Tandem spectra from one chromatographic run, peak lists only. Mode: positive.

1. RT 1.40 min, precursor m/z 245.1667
m/z	norm. int.
181.0729	0.266
172.0855	0.071
163.0095	0.038
154.0432	0.341
146.0273	0.062
137.0396	0.058
136.0538	0.038
132.0703	0.054
125.0376	0.127
123.0561	0.039
120.9441	0.045
120.0459	0.387
119.0143	0.067
118.9844	0.052
116.9510	0.077
115.0525	0.041
110.0349	0.150
103.0172	0.085
102.9310	0.057
100.9383	0.048
98.9371	0.122
98.0216	0.142
91.0131	0.066
87.0587	0.044
86.0563	1.000
84.0402	0.153
70.0214	0.081
69.0243	0.072

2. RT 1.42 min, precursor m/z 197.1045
m/z	norm. int.
197.1044	0.283
195.0627	0.031
180.0751	0.049
169.1060	0.253
155.0481	0.067
154.0444	1.000
153.0365	0.211
152.0771	0.047
150.9386	0.079
141.1076	0.100
138.0347	0.177
137.0392	0.071
132.9258	0.089
126.0447	0.063
125.0816	0.029
125.0364	0.027
124.0785	0.461
123.0091	0.037
120.0472	0.027
116.9508	0.027
111.9911	0.057
110.0343	0.049
100.0384	0.097
98.9378	0.065
98.0217	0.293
84.0393	0.057
72.0371	0.139
70.0211	0.576

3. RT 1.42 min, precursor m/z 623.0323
m/z	norm. int.
623.0319	0.923
559.0167	0.038
558.0150	0.319
541.0057	0.096
540.0035	1.000
477.9839	0.368
475.9884	0.230
457.9771	0.061
455.9813	0.191
415.9653	0.131
413.9699	0.146
395.9574	0.037
393.9620	0.218
373.9540	0.053
353.9446	0.052
352.9321	0.036
351.9491	0.087
335.0792	0.042
333.9374	0.043
331.9415	0.117
290.9117	0.038
289.9283	0.070
287.9322	0.045
269.9203	0.046

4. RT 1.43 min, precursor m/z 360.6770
m/z	norm. int.
353.0934	0.043
336.0833	0.151
335.0800	1.000
319.1109	0.090
318.0680	0.067
317.0674	0.458
300.0598	0.066
299.0548	0.312
292.9707	0.042
279.0490	0.070
277.0120	0.042
261.0352	0.047
251.1304	0.046
235.0997	0.046
226.1003	0.046
202.0191	0.057
197.1050	0.069
176.0935	0.080
166.0330	0.051
156.0479	0.043
130.0717	0.045
129.0696	0.240
116.0359	0.165
110.0353	0.321
98.9374	0.070
86.0558	0.046
84.0389	0.077
70.0210	0.074

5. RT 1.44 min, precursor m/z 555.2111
m/z	norm. int.
379.0993	0.024
378.0942	0.058
377.0918	0.404
360.0844	0.054
359.0808	0.270
337.0826	0.023
336.0818	0.202
335.0793	1.000
332.1091	0.027
331.1054	0.029
318.0723	0.072
317.0674	0.373
314.0946	0.020
313.0950	0.057
301.1344	0.020
300.0615	0.031
299.0556	0.223
296.0870	0.052
295.1496	0.038
280.0805	0.037
261.1062	0.047
244.1084	0.057
163.0106	0.026
155.0513	0.042
136.0431	0.054
129.0702	0.029
127.0541	0.040
98.9365	0.024

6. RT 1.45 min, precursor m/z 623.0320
m/z	norm. int.
623.0312	0.905
558.0148	0.319
541.0055	0.093
540.0035	1.000
478.9798	0.046
477.9842	0.353
475.9889	0.245
457.9767	0.073
455.9815	0.225
415.9643	0.151
413.9689	0.166
395.9587	0.051
393.9619	0.282
391.9652	0.041
373.9536	0.058
353.9451	0.047
351.9491	0.103
349.9548	0.040
333.9370	0.046
331.9410	0.144
329.9458	0.041
311.9341	0.050
291.9242	0.051
290.9128	0.061
289.9278	0.074
287.9327	0.041
269.9195	0.060
125.9581	0.049

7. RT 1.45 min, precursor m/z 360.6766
m/z	norm. int.
353.0910	0.036
337.0828	0.052
336.0825	0.181
335.0784	1.000
319.1118	0.128
318.0720	0.088
317.0691	0.453
300.0611	0.048
299.0556	0.227
292.9690	0.039
279.0456	0.050
251.1302	0.040
235.1016	0.041
226.0971	0.075
223.1342	0.053
202.0218	0.067
199.0842	0.035
197.1034	0.045
176.0907	0.081
130.0726	0.049
129.0692	0.334
116.9513	0.049
116.0351	0.177
110.0355	0.319
98.9364	0.055
86.0560	0.056
84.0408	0.051
70.0213	0.054

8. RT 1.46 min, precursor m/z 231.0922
m/z	norm. int.
196.0504	0.037
188.0470	0.085
181.0701	0.054
172.0502	0.032
170.0314	0.029
169.0626	0.055
168.0525	0.438
167.0444	0.080
159.0723	0.053
158.0677	1.000
157.0593	0.120
156.0522	0.161
155.0376	0.042
154.0356	0.127
146.0299	0.153
144.0491	0.150
143.0425	0.701
142.0325	0.033
132.9300	0.037
131.0511	0.033
130.0313	0.212
125.0374	0.068
120.0460	0.028
118.0320	0.110
117.0226	0.028
115.0192	0.033
91.0140	0.037
84.0393	0.070

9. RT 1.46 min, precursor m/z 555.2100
m/z	norm. int.
378.0932	0.067
377.0927	0.345
360.0826	0.062
359.0798	0.317
337.0827	0.022
336.0847	0.155
335.0793	1.000
332.1051	0.033
331.1013	0.046
318.0708	0.060
317.0682	0.326
314.0959	0.041
313.0910	0.031
301.1352	0.033
300.0582	0.040
299.0551	0.231
296.0854	0.040
295.1529	0.033
280.0803	0.055
261.1079	0.066
244.1083	0.062
197.1054	0.023
163.0113	0.058
155.0527	0.031
136.0432	0.104
129.0694	0.021
127.0527	0.024
116.9534	0.025

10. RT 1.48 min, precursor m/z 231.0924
m/z	norm. int.
196.0515	0.025
188.0468	0.049
172.0494	0.026
170.0317	0.030
169.0608	0.076
168.0531	0.336
167.0449	0.054
159.0692	0.089
158.0677	1.000
157.0613	0.104
156.0517	0.190
155.0415	0.052
154.0360	0.157
150.9386	0.031
146.0295	0.123
144.0480	0.148
143.0424	0.537
141.0396	0.038
132.9249	0.024
131.0378	0.031
130.0315	0.207
125.0375	0.029
118.0309	0.085
117.0226	0.048
115.0179	0.028
110.0351	0.035
84.0407	0.027
70.0216	0.029

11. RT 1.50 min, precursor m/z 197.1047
m/z	norm. int.
197.1041	0.283
195.0616	0.036
180.0758	0.046
169.1058	0.247
155.0493	0.083
154.0443	1.000
153.0364	0.210
150.9385	0.049
141.1077	0.105
138.0343	0.129
137.0396	0.072
132.9257	0.060
126.0448	0.047
125.0820	0.031
125.0371	0.033
124.0783	0.490
123.0092	0.034
120.0468	0.030
116.9501	0.027
111.9910	0.064
110.0351	0.042
100.0377	0.092
98.9373	0.063
98.0216	0.325
84.0396	0.044
72.8943	0.025
72.0370	0.161
70.0210	0.541

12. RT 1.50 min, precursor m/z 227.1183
m/z	norm. int.
227.1189	0.329
210.0927	0.059
199.1201	0.240
182.0924	0.047
181.1061	0.063
181.0724	0.052
171.0486	0.084
170.0421	1.000
169.0331	0.072
158.0677	0.142
158.0016	0.047
157.0602	0.042
154.0950	0.050
153.1089	0.309
153.0342	0.053
143.0423	0.157
137.0812	0.075
136.0798	0.388
129.0706	0.046
126.0103	0.046
125.0367	0.055
124.0285	0.044
114.0558	0.106
114.0197	0.250
110.0350	0.055
86.0556	0.334
86.0193	0.414
68.0042	0.084

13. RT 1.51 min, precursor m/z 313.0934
m/z	norm. int.
313.0911	0.153
289.0894	0.171
287.0510	0.065
271.0801	0.128
269.0418	0.079
253.0657	0.126
226.9935	0.057
197.1033	0.117
183.9778	0.067
179.0930	0.059
175.0921	0.081
169.9618	0.120
163.0111	0.112
156.0500	0.095
155.0513	0.067
152.9783	0.100
136.0423	0.066
134.9637	0.262
129.0708	0.147
124.0537	0.059
120.0457	0.112
116.9508	0.371
115.0522	0.065
110.0352	0.160
98.9369	1.000
91.0154	0.060
86.0571	0.064
70.0211	0.168

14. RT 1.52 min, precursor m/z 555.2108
m/z	norm. int.
378.0955	0.084
377.0910	0.502
360.0800	0.078
359.0797	0.332
336.0821	0.212
335.0794	1.000
332.1064	0.105
331.1035	0.085
318.0709	0.103
317.0682	0.425
314.0991	0.039
313.0930	0.040
301.1367	0.049
300.0568	0.045
299.0564	0.194
296.0854	0.058
280.0791	0.047
261.1062	0.074
244.1064	0.086
227.1179	0.039
197.1056	0.045
163.0086	0.050
155.0557	0.056
136.0431	0.145
127.0539	0.061
116.9502	0.037
110.0334	0.040
98.9369	0.046

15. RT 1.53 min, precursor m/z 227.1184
m/z	norm. int.
227.1171	0.422
210.0887	0.061
199.1206	0.303
181.1095	0.048
181.0727	0.047
171.1223	0.052
171.0474	0.131
170.0412	1.000
169.0344	0.085
168.0535	0.056
158.0682	0.118
154.0935	0.057
153.1081	0.262
153.0374	0.073
143.0474	0.119
136.0798	0.335
126.0111	0.050
125.0384	0.060
124.0783	0.046
120.0465	0.058
114.0562	0.060
114.0199	0.369
110.0375	0.049
86.0561	0.277
86.0193	0.461
84.0387	0.054
70.0208	0.103
68.0047	0.150

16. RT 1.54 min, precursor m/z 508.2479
m/z	norm. int.
508.2493	0.313
490.2382	0.040
437.2071	0.083
419.1960	0.151
392.2016	0.098
391.1995	0.251
335.0795	0.035
331.1061	0.167
329.0653	0.269
313.0927	0.061
311.0549	0.065
284.0854	0.037
283.0898	0.122
261.1038	0.150
249.1035	0.038
228.0947	0.036
227.0927	0.486
209.0811	0.086
181.0815	0.042
166.0349	0.041
163.0098	0.070
156.0477	0.047
136.0444	0.075
111.0388	0.064
110.0353	1.000
98.9370	0.070
86.0557	0.110
83.0183	0.037

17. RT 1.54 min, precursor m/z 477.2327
m/z	norm. int.
413.2320	0.046
376.1861	0.046
335.0784	0.087
284.0905	0.068
283.0898	0.143
261.1055	0.067
249.0989	0.052
249.0722	0.130
230.1383	0.176
229.1334	1.000
227.1192	0.055
214.0314	0.248
190.9995	0.048
185.0664	0.049
183.1225	0.051
171.0508	0.055
168.0380	0.124
167.0555	0.093
163.0119	0.053
157.0686	0.285
152.0391	0.048
151.0338	0.398
150.0248	0.376
136.0454	0.068
129.0696	0.189
124.0047	0.077
120.0450	0.045
98.9365	0.061

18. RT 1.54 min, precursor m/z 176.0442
m/z	norm. int.
176.0444	1.000
174.0633	0.075
150.9369	0.071
148.0433	0.100
147.0355	0.131
146.0288	0.326
134.9656	0.128
134.0269	0.168
133.0199	0.202
132.9248	0.098
132.0497	0.076
132.0122	0.064
130.0310	0.219
126.9952	0.079
120.0461	0.127
119.0403	0.069
118.0270	0.092
117.0229	0.079
116.9515	0.266
109.0161	0.227
108.0075	0.205
103.0168	0.122
98.9376	0.394
96.0067	0.146
94.9987	0.100
91.0136	0.120
80.9911	0.336
72.8943	0.060

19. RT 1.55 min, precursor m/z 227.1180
m/z	norm. int.
227.1183	0.501
210.0899	0.043
200.1218	0.046
199.1201	0.367
182.0909	0.057
181.0717	0.060
171.1211	0.045
171.0465	0.088
170.0410	1.000
169.0332	0.081
158.0683	0.089
154.0931	0.075
153.1093	0.322
153.0367	0.084
143.0438	0.096
136.0803	0.464
130.0307	0.043
126.0105	0.088
125.0379	0.088
124.0776	0.052
114.0564	0.114
114.0195	0.546
110.0354	0.058
86.0555	0.526
86.0194	0.578
80.0079	0.092
70.0208	0.072
68.0050	0.098

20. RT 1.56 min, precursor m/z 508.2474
m/z	norm. int.
508.2443	0.373
437.2090	0.052
419.1945	0.204
392.2043	0.096
391.1992	0.316
335.0789	0.069
331.1081	0.051
329.0683	0.183
313.0919	0.045
311.0563	0.102
284.0965	0.042
283.0912	0.159
283.0596	0.041
280.0785	0.037
262.1097	0.054
261.1068	0.209
228.0965	0.087
227.0927	0.652
209.0806	0.116
181.0817	0.061
163.0113	0.067
156.0513	0.088
138.0359	0.040
136.0437	0.131
111.0391	0.064
110.0349	1.000
98.9365	0.059
86.0560	0.134

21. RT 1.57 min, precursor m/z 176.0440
m/z	norm. int.
176.0442	1.000
174.0645	0.056
158.0305	0.061
148.0460	0.100
147.0368	0.091
146.0293	0.389
135.0298	0.045
134.9664	0.089
134.0268	0.147
133.0191	0.326
132.9253	0.073
132.0470	0.046
131.0396	0.045
131.0179	0.073
130.0329	0.146
126.9922	0.126
120.0466	0.188
118.0311	0.080
117.0200	0.052
116.9503	0.196
109.0149	0.176
108.0075	0.242
103.0164	0.111
98.9368	0.241
96.0078	0.071
94.9970	0.067
80.9916	0.245
72.8943	0.081

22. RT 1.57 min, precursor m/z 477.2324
m/z	norm. int.
335.0740	0.048
331.1063	0.057
312.1770	0.059
299.0549	0.051
283.0909	0.102
280.0811	0.048
267.1161	0.060
261.1049	0.049
249.0727	0.190
230.1375	0.244
229.1335	1.000
215.0343	0.052
214.0305	0.405
185.0675	0.073
168.0379	0.224
167.0557	0.061
163.0118	0.053
157.0683	0.493
152.0380	0.086
151.0336	0.470
150.0249	0.299
136.0479	0.048
129.0693	0.093
124.0058	0.096
120.0467	0.084
98.9373	0.059
74.0185	0.065
70.0208	0.146

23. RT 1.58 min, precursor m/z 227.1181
m/z	norm. int.
227.1177	0.503
210.0889	0.038
199.1206	0.334
181.1070	0.083
181.0685	0.036
171.0473	0.073
170.0418	1.000
169.0338	0.075
158.0674	0.069
154.0948	0.093
153.1088	0.298
153.0369	0.084
143.0438	0.089
136.0808	0.424
126.0943	0.034
126.0094	0.059
125.0378	0.069
124.0781	0.093
114.0560	0.140
114.0197	0.572
110.0350	0.055
98.0082	0.061
86.0557	0.374
86.0193	0.550
84.0031	0.032
70.0206	0.057
69.0250	0.086
68.0049	0.203

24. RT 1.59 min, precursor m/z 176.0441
m/z	norm. int.
176.0441	1.000
150.9395	0.078
148.0471	0.151
147.0368	0.102
146.0302	0.323
134.0289	0.138
133.0201	0.372
132.9253	0.052
131.0366	0.040
130.0323	0.058
126.9917	0.079
126.0226	0.069
120.0464	0.096
118.0300	0.084
117.0216	0.046
116.9519	0.071
109.0152	0.255
108.0079	0.842
107.0368	0.048
104.9954	0.034
104.0134	0.089
103.0164	0.053
98.9367	0.123
96.0057	0.128
90.9090	0.040
80.9922	0.346
80.0066	0.051
72.8945	0.059

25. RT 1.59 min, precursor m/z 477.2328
m/z	norm. int.
369.1975	0.058
331.1067	0.050
312.1777	0.061
283.0894	0.068
261.1051	0.048
250.0750	0.041
249.0713	0.173
230.1390	0.132
229.1338	1.000
227.1164	0.058
216.0231	0.043
214.0302	0.259
210.0996	0.042
185.0654	0.060
183.1237	0.061
168.0381	0.222
167.0532	0.050
163.0102	0.076
158.0699	0.071
157.0685	0.307
152.0381	0.056
151.0329	0.440
150.0242	0.351
136.0438	0.097
129.0700	0.068
124.0050	0.059
86.0562	0.050
70.0213	0.050

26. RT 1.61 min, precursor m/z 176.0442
m/z	norm. int.
176.0432	0.562
149.0460	0.026
148.0459	0.168
147.0383	0.052
146.0298	0.290
134.9619	0.038
134.0268	0.149
133.0202	0.348
132.9259	0.029
132.0092	0.028
131.0365	0.039
130.0330	0.079
126.9932	0.134
126.0213	0.085
120.0468	0.076
118.0302	0.050
117.0223	0.047
116.9531	0.052
109.0154	0.121
108.0079	1.000
106.0271	0.045
104.0106	0.027
103.0173	0.077
98.9368	0.184
96.0050	0.040
91.0145	0.027
80.9916	0.192
80.0080	0.085

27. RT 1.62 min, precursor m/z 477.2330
m/z	norm. int.
474.2964	0.053
312.1776	0.052
283.0932	0.056
261.1063	0.068
249.1025	0.082
249.0693	0.125
230.1382	0.161
229.1342	1.000
227.1197	0.077
214.0308	0.310
190.9997	0.052
168.0383	0.357
163.0125	0.074
158.0723	0.056
157.0688	0.385
151.0334	0.597
150.0250	0.503
136.0450	0.073
129.0685	0.063
124.0063	0.083
110.0352	0.056
101.0330	0.049
98.9369	0.066
86.0553	0.049
86.0204	0.050
84.0394	0.075
74.0163	0.053
70.0212	0.137

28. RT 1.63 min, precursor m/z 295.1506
m/z	norm. int.
289.0922	0.064
235.0548	0.041
232.0954	0.029
231.0932	0.183
211.1205	0.028
203.0955	0.053
191.9470	0.024
175.0614	0.053
163.0121	0.025
158.0632	0.028
146.0287	0.050
137.0472	0.072
136.0435	1.000
134.9649	0.062
130.0332	0.038
120.0470	0.047
120.0185	0.021
119.0139	0.276
118.0313	0.034
116.9510	0.111
107.0132	0.034
103.0173	0.031
98.9370	0.323
92.0181	0.032
91.0145	0.264
86.0558	0.033
86.0204	0.035
84.0389	0.040

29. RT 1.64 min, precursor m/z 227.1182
m/z	norm. int.
227.1178	0.935
210.0893	0.063
199.1206	0.361
181.1081	0.071
181.0715	0.041
171.0469	0.077
170.0414	0.914
169.0344	0.090
154.0935	0.149
153.1096	0.237
153.0351	0.046
143.0500	0.143
137.0826	0.039
136.0802	0.681
128.0745	0.038
126.0214	0.101
125.0364	0.153
124.0771	0.066
115.0527	0.054
114.0559	0.415
114.0198	0.618
94.0261	0.036
86.0557	0.324
86.0196	1.000
84.0040	0.058
80.0080	0.091
72.0003	0.095
68.0052	0.239

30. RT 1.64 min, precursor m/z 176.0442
m/z	norm. int.
176.0441	0.553
157.0210	0.025
149.0494	0.048
148.0459	0.157
147.0364	0.116
146.0296	0.286
134.9641	0.038
134.0268	0.071
133.0202	0.258
131.0174	0.035
130.0316	0.072
126.9947	0.065
126.0207	0.108
120.0456	0.051
120.0141	0.026
118.0300	0.035
117.0243	0.027
116.9513	0.047
109.0159	0.102
108.0081	1.000
107.0356	0.028
103.0178	0.071
98.9371	0.208
96.0051	0.031
91.0150	0.033
80.9909	0.168
80.0080	0.085
72.8933	0.042

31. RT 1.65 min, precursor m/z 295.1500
m/z	norm. int.
289.0919	0.037
232.0918	0.041
231.0914	0.187
227.1170	0.025
203.0933	0.057
197.1033	0.033
195.0623	0.026
186.0643	0.033
175.0604	0.093
152.9759	0.026
137.0466	0.060
136.0437	1.000
134.9678	0.034
132.9260	0.031
130.0325	0.042
129.0672	0.034
120.0462	0.041
119.0136	0.144
118.0305	0.033
116.9516	0.111
110.0345	0.051
107.0167	0.028
98.9372	0.324
92.0185	0.033
91.0144	0.292
86.0552	0.036
84.0400	0.045
70.0219	0.034

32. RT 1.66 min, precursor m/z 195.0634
m/z	norm. int.
195.0634	0.239
154.0441	0.061
139.0371	0.052
138.0345	1.000
124.0787	0.032
123.0087	0.187
110.0350	0.276
109.0034	0.053
98.0215	0.022
83.0191	0.077
70.0212	0.032

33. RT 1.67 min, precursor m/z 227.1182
m/z	norm. int.
227.1181	1.000
210.0898	0.059
200.1252	0.035
199.1205	0.386
182.0919	0.079
181.1078	0.073
171.1209	0.040
171.0455	0.057
170.0412	0.658
169.0325	0.063
166.0952	0.031
154.0935	0.104
153.1097	0.203
153.0363	0.033
143.0500	0.127
136.0801	0.542
126.0128	0.042
125.0371	0.065
124.0782	0.050
114.0561	0.394
114.0194	0.509
94.0259	0.036
86.0560	0.201
86.0196	0.834
84.0041	0.032
80.0080	0.045
72.0009	0.091
68.0046	0.195

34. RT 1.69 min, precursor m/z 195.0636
m/z	norm. int.
195.0635	0.245
139.0376	0.066
138.0347	1.000
123.0090	0.181
111.0196	0.020
110.0352	0.293
109.0033	0.056
83.0191	0.088
69.0004	0.021

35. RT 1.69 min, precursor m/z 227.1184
m/z	norm. int.
227.1181	1.000
225.1012	0.030
210.0893	0.054
199.1204	0.358
183.1232	0.043
182.0914	0.067
181.1075	0.063
170.0415	0.543
169.0328	0.041
154.0929	0.105
153.1088	0.170
143.0505	0.128
141.0342	0.029
136.0805	0.477
128.0743	0.043
126.0210	0.055
125.0372	0.054
124.0787	0.054
114.0561	0.385
114.0196	0.422
96.0057	0.029
94.0262	0.043
87.0226	0.031
86.0560	0.188
86.0197	0.856
80.0084	0.035
72.0011	0.131
68.0049	0.227

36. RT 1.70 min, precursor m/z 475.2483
m/z	norm. int.
378.1145	0.082
360.6785	0.080
319.1066	0.232
283.0826	0.061
273.1125	0.121
268.1182	0.059
267.1135	0.259
250.1037	0.249
249.1013	1.000
229.1339	0.433
228.1170	0.073
227.1183	0.229
214.0304	0.134
199.1193	0.074
196.0662	0.067
195.0628	0.187
185.0670	0.073
168.0370	0.144
157.0683	0.189
155.0526	0.068
151.0317	0.280
150.0257	0.289
129.0705	0.071
116.0362	0.125
112.0528	0.059
110.0362	0.086
98.9375	0.065
70.0214	0.118

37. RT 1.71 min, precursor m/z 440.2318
m/z	norm. int.
425.2082	0.121
416.2185	0.097
361.1154	0.292
352.1458	0.117
343.1063	0.165
336.1209	0.160
319.1044	0.171
301.0973	0.086
273.1114	0.104
267.1154	0.092
264.1039	0.101
257.0856	0.247
249.1021	0.365
248.0813	0.170
241.0590	0.208
230.0652	0.084
228.1204	0.093
227.1192	0.543
212.1186	0.093
211.1229	0.324
196.0708	0.119
195.0638	1.000
183.1245	0.102
171.0500	0.142
155.0527	0.747
129.0687	0.178
128.0590	0.080
127.0528	0.670

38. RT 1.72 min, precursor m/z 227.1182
m/z	norm. int.
227.1176	1.000
225.1010	0.043
210.0904	0.059
199.1202	0.376
183.1242	0.042
182.0912	0.081
181.1080	0.064
171.0440	0.050
170.0414	0.552
169.0328	0.054
154.0939	0.078
153.1091	0.197
143.0506	0.121
141.0363	0.032
137.0830	0.035
136.0804	0.564
128.0730	0.043
126.0189	0.070
125.0379	0.061
124.0782	0.036
114.0559	0.436
114.0197	0.524
94.0254	0.065
86.0561	0.195
86.0197	0.999
80.0073	0.085
72.0012	0.149
68.0052	0.199

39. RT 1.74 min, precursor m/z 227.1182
m/z	norm. int.
227.1178	1.000
225.1011	0.031
210.0898	0.062
199.1193	0.292
183.1238	0.032
182.0928	0.073
181.1077	0.048
181.0706	0.046
171.1246	0.031
171.0485	0.037
170.0410	0.456
169.0326	0.051
154.0934	0.117
153.1097	0.188
143.0499	0.127
136.0804	0.556
126.0217	0.057
125.0359	0.078
124.0781	0.062
114.0561	0.385
114.0197	0.385
94.0260	0.045
86.0563	0.150
86.0195	0.816
84.0024	0.046
80.0082	0.059
72.0014	0.160
68.0050	0.173

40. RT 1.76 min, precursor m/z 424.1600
m/z	norm. int.
421.2491	0.024
361.1178	0.102
343.1042	0.031
336.1189	0.088
325.0936	0.030
320.0938	0.024
319.1043	0.033
287.0517	0.020
257.0845	0.100
248.0783	0.054
241.0569	0.120
232.0514	0.064
227.1179	0.080
196.0659	0.136
195.0634	1.000
138.0347	0.069
98.9377	0.020

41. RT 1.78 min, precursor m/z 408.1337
m/z	norm. int.
320.0928	0.307
287.0515	0.067
273.0330	0.032
269.0374	0.039
251.0266	0.023
242.0598	0.036
241.0571	1.000
235.0594	0.055
232.0514	0.544
227.1180	0.074
223.0457	0.098
217.0476	0.166
214.0384	0.050
213.1022	0.076
210.0543	0.077
204.0391	0.095
201.0479	0.028
196.0265	0.023
195.0631	0.182
195.0325	0.035
194.0553	0.041
175.0239	0.066
166.0164	0.055
153.0131	0.031
144.0062	0.036
138.0345	0.026
129.0694	0.060
98.9383	0.024

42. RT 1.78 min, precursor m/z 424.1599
m/z	norm. int.
421.2491	0.028
361.1171	0.104
359.0791	0.023
343.1055	0.053
336.1201	0.067
320.0945	0.037
319.1050	0.030
274.1690	0.023
257.0847	0.094
248.0797	0.045
241.0569	0.130
232.0513	0.059
227.1176	0.076
197.1044	0.020
196.0667	0.117
195.0635	1.000
138.0347	0.075
98.9372	0.023

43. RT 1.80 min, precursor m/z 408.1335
m/z	norm. int.
320.0930	0.261
311.0894	0.024
287.0493	0.065
273.0331	0.023
269.0398	0.032
251.0308	0.021
243.0547	0.020
242.0595	0.033
241.0575	1.000
235.0610	0.054
232.0516	0.486
227.1180	0.146
223.0451	0.088
217.0478	0.197
214.0373	0.042
213.1012	0.084
210.0547	0.072
204.0394	0.109
196.0665	0.024
195.0630	0.168
194.0558	0.049
175.0246	0.057
166.0171	0.049
153.0113	0.049
149.0522	0.029
144.0080	0.026
129.0693	0.079
98.9367	0.027

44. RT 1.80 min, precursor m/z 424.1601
m/z	norm. int.
421.2498	0.020
361.1176	0.091
343.1073	0.056
336.1203	0.058
320.0945	0.027
319.1043	0.020
301.0914	0.027
287.0493	0.023
257.0844	0.089
248.0772	0.026
241.0573	0.085
232.0511	0.071
228.1212	0.022
227.1181	0.106
196.0661	0.138
195.0636	1.000
138.0350	0.073
129.0694	0.026
98.9382	0.024

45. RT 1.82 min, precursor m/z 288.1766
m/z	norm. int.
227.1180	0.116
199.1205	0.029
195.0646	0.037
175.0816	0.121
171.0856	0.032
157.0673	0.036
156.0523	0.028
143.0870	0.082
136.0811	0.031
129.0695	0.198
118.0520	0.274
116.0346	0.046
114.0214	0.020
87.0595	0.048
86.0560	1.000
86.0195	0.021
72.0379	0.098
70.0204	0.047
69.0257	0.055

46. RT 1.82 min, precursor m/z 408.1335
m/z	norm. int.
320.0921	0.309
287.0509	0.067
273.0334	0.049
269.0378	0.052
251.0265	0.027
242.0601	0.038
241.0572	1.000
235.0601	0.054
233.0596	0.022
232.0515	0.526
227.1183	0.177
223.0456	0.089
217.0470	0.226
214.0383	0.054
213.1015	0.064
210.0539	0.050
204.0389	0.107
196.0645	0.024
196.0242	0.021
195.0627	0.216
195.0347	0.024
194.0545	0.052
175.0235	0.057
166.0167	0.042
153.0133	0.040
144.0066	0.028
138.0347	0.029
129.0691	0.066

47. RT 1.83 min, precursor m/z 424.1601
m/z	norm. int.
361.1182	0.078
343.1058	0.048
336.1190	0.051
320.0927	0.021
319.1037	0.025
301.0935	0.025
257.0841	0.085
248.0795	0.042
241.0574	0.083
232.0523	0.057
228.1205	0.021
227.1176	0.110
196.0666	0.131
195.0636	1.000
138.0346	0.064
129.0699	0.023

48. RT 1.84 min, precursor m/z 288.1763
m/z	norm. int.
228.1203	0.031
227.1178	0.124
199.1191	0.023
175.0809	0.090
171.0859	0.023
157.0683	0.033
143.0870	0.094
129.0692	0.241
118.0517	0.199
116.0346	0.023
110.0339	0.030
98.9393	0.026
87.0591	0.025
86.0560	1.000
86.0198	0.023
84.0400	0.026
72.0368	0.101
70.0213	0.032
69.0255	0.078

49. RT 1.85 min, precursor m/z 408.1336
m/z	norm. int.
320.0925	0.313
287.0501	0.100
273.0322	0.030
269.0400	0.035
242.0586	0.046
241.0573	1.000
235.0595	0.066
233.0549	0.025
232.0517	0.556
228.1221	0.027
227.1179	0.150
223.0446	0.119
217.0481	0.211
214.0385	0.064
213.1003	0.066
210.0545	0.084
204.0390	0.126
201.0481	0.027
196.0659	0.030
196.0251	0.028
195.0633	0.175
195.0339	0.026
194.0548	0.057
175.0227	0.066
166.0177	0.044
153.0120	0.049
138.0357	0.038
129.0692	0.089

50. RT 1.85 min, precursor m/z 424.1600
m/z	norm. int.
361.1168	0.071
343.1055	0.040
336.1195	0.062
320.0923	0.030
319.1048	0.027
301.0924	0.032
257.0847	0.066
248.0793	0.037
241.0576	0.112
232.0516	0.047
227.1173	0.103
196.0664	0.135
195.0635	1.000
138.0347	0.069
129.0695	0.023

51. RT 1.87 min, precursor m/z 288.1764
m/z	norm. int.
227.1181	0.114
195.0640	0.024
181.1067	0.030
175.0810	0.093
171.0873	0.033
143.0870	0.092
129.0692	0.298
118.0516	0.197
116.0361	0.034
110.0357	0.022
87.0588	0.032
86.0558	1.000
86.0191	0.023
84.0398	0.026
72.0372	0.102
69.0254	0.070

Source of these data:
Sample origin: Paenibacillus
MS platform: impact HD
This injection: time: 96 h; medium: BHI; treatment: coffee extract; material: bacterial culture extract
Title: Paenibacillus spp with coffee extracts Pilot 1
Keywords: Paenibacillus, Coffee
Repository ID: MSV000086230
